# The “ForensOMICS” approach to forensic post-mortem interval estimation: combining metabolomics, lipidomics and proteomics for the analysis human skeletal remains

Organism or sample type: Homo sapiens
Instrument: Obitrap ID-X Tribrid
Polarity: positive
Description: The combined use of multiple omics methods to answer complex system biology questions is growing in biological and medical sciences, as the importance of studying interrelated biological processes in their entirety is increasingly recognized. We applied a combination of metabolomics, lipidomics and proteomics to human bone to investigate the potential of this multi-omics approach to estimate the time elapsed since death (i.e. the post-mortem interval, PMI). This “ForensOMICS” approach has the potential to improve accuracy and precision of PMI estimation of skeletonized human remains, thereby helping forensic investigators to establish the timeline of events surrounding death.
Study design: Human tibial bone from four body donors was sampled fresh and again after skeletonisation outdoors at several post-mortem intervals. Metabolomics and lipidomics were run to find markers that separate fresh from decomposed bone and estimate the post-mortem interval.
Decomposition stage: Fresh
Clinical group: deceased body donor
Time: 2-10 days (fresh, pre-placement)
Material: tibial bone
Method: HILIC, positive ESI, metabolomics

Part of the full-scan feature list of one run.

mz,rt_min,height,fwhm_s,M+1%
329.145,8.34,9.6e4,7,-
659.981,8.35,1.9e5,27,44
242.160,8.35,1.7e5,4,-
623.451,8.35,1.3e5,27,26
238.115,8.35,1.1e5,4,-
426.198,8.35,1.0e5,6,30
652.410,8.35,7.6e4,27,-
695.345,8.35,6.9e4,4,28
753.470,8.35,6.8e4,20,-
130.158,8.36,3.6e5,2,-
725.519,8.36,2.2e5,26,-
254.160,8.36,2.1e5,4,-
637.968,8.36,2.0e5,40,21
645.464,8.36,1.5e5,29,-
549.916,8.36,1.1e5,25,-
368.229,8.36,9.9e4,4,-
406.219,8.36,9.1e4,3,-
448.180,8.36,7.9e4,5,-
202.154,8.36,7.3e4,4,-
709.444,8.36,6.8e4,22,-
119.089,8.38,2.5e5,2,-
659.480,8.39,3.0e5,26,-
476.305,8.39,2.1e5,43,-
388.254,8.39,2.0e5,44,-
704.007,8.39,1.7e5,26,-
770.046,8.39,1.4e5,27,-
564.357,8.39,1.4e5,43,27
301.186,8.39,1.1e5,4,-
733.516,8.39,1.0e5,24,88
342.213,8.39,9.2e4,5,-
814.072,8.39,8.5e4,40,63
755.529,8.39,8.4e4,28,-
393.209,8.39,8.3e4,6,-
696.436,8.39,7.6e4,31,-
427.266,8.39,7.2e4,6,-
665.417,8.39,7.0e4,29,-
731.457,8.39,6.9e4,15,-
836.086,8.39,6.6e4,18,-
366.993,8.39,6.4e4,9,-
627.309,8.39,6.2e4,5,-
668.336,8.39,6.2e4,5,-
216.145,8.41,1.3e5,10,-
176.139,8.42,3.5e5,4,-
593.441,8.42,2.4e5,25,82
117.138,8.42,2.1e5,24,-
173.462,8.42,2.0e5,2,-
463.191,8.42,1.9e5,5,38
344.227,8.42,1.5e5,44,-
118.448,8.42,1.3e5,2,-
557.412,8.42,1.3e5,24,47
500.378,8.42,1.3e5,9,-
748.536,8.42,1.1e5,5,-
117.724,8.42,1.1e5,5,-
577.743,8.42,9.6e4,3,76
494.811,8.42,8.8e4,3,-
572.431,8.42,8.7e4,3,-
527.903,8.42,8.5e4,29,-
643.404,8.42,8.1e4,12,-
709.946,8.42,8.0e4,6,-
130.086,8.42,7.3e4,5,-
372.259,8.42,6.9e4,23,-
277.023,8.42,6.8e4,7,-
534.052,8.42,6.7e4,2,-
186.980,8.42,6.7e4,3,-
435.222,8.42,6.4e4,3,-
396.187,8.42,6.4e4,6,-
176.065,8.42,6.4e4,7,-
822.070,8.42,6.2e4,3,-
401.261,8.42,6.0e4,3,-
549.414,8.43,2.0e5,23,29
681.994,8.43,2.0e5,23,-
271.176,8.43,1.9e5,5,9
769.545,8.43,1.6e5,23,-
601.438,8.43,1.4e5,27,75
156.042,8.43,1.0e5,5,-
535.399,8.43,1.0e5,14,-
486.266,8.43,9.9e4,3,-
704.509,8.43,9.7e4,25,-
505.890,8.43,9.7e4,5,-
327.201,8.43,7.8e4,26,-
552.351,8.43,7.6e4,8,-
778.044,8.43,7.3e4,3,-
665.920,8.43,6.7e4,11,-
333.224,8.43,6.5e4,3,-
117.725,8.43,6.4e4,6,-
513.888,8.43,6.0e4,6,-
520.331,8.44,1.5e5,24,-
226.154,8.44,1.4e5,4,-
293.158,8.44,7.2e4,7,-
118.094,8.46,8.5e4,5,-
118.091,8.47,3.6e5,3,-
354.213,8.47,2.0e5,5,20
638.470,8.47,1.3e5,5,-
711.503,8.47,1.2e5,11,-
608.384,8.47,1.2e5,29,-
689.992,8.47,1.2e5,26,-
200.114,8.47,1.1e5,4,-
400.182,8.47,9.2e4,5,-
563.067,8.47,8.4e4,7,-
376.195,8.47,7.4e4,4,-
